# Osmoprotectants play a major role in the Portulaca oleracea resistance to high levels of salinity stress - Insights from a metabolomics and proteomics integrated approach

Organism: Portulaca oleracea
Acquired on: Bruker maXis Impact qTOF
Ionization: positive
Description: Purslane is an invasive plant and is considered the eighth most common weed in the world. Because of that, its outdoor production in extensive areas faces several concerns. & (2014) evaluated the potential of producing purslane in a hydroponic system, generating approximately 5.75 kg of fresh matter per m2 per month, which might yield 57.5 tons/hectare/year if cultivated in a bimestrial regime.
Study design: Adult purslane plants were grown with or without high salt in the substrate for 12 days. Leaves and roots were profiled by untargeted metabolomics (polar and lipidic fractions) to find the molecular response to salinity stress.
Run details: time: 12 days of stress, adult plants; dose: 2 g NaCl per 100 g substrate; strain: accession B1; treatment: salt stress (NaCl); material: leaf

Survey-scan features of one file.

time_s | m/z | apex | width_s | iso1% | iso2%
400 | 297.878 | 2.0e3 | 3 | - | -
400 | 523.865 | 1.5e3 | 8 | - | -
400 | 495.832 | 1.4e3 | 5 | - | -
400 | 461.364 | 1.3e3 | 32 | - | -
400 | 473.831 | 1.2e3 | 25 | - | -
400 | 892.540 | 9.9e2 | 8 | - | -
400 | 506.854 | 9.6e2 | 5 | - | -
400 | 893.540 | 9.2e2 | 8 | - | -
400 | 429.376 | 9.1e2 | 6 | - | -
401 | 800.619 | 1.8e3 | 12 | - | -
401 | 509.851 | 1.0e3 | 12 | - | -
401 | 550.631 | 8.3e2 | 15 | - | -
401 | 1042.248 | 9.6e2 | 7 | - | -
401 | 429.402 | 9.3e2 | 6 | - | -
401 | 446.436 | 9.0e2 | 6 | - | -
402 | 541.463 | 2.2e3 | 11 | - | -
402 | 360.324 | 8.7e2 | 6 | - | -
402 | 356.910 | 1.8e3 | 72 | - | -
402 | 801.624 | 9.8e2 | 13 | - | -
403 | 354.285 | 1.3e3 | 12 | - | -
403 | 300.897 | 9.8e2 | 11 | - | -
403 | 739.205 | 9.0e2 | 4 | - | -
403 | 1041.749 | 8.5e2 | 4 | - | -
403 | 854.665 | 1.3e3 | 19 | - | -
403 | 411.399 | 1.1e3 | 11 | - | -
403 | 817.264 | 8.6e2 | 7 | - | -
404 | 839.103 | 1.1e3 | 8 | - | -
404 | 739.874 | 1.1e3 | 14 | - | -
404 | 797.915 | 9.9e2 | 4 | - | -
404 | 465.351 | 1.6e3 | 12 | - | -
404 | 449.376 | 1.5e3 | 12 | - | -
404 | 467.387 | 1.3e3 | 5 | - | -
404 | 897.144 | 1.3e3 | 14 | - | -
404 | 409.383 | 1.2e3 | 16 | - | -
404 | 681.163 | 1.1e3 | 7 | - | -
404 | 875.305 | 9.9e2 | 24 | - | -
405 | 445.425 | 1.1e3 | 9 | - | -
405 | 511.473 | 9.5e2 | 4 | - | -
405 | 383.367 | 8.9e2 | 13 | - | -
405 | 444.421 | 2.1e3 | 12 | - | -
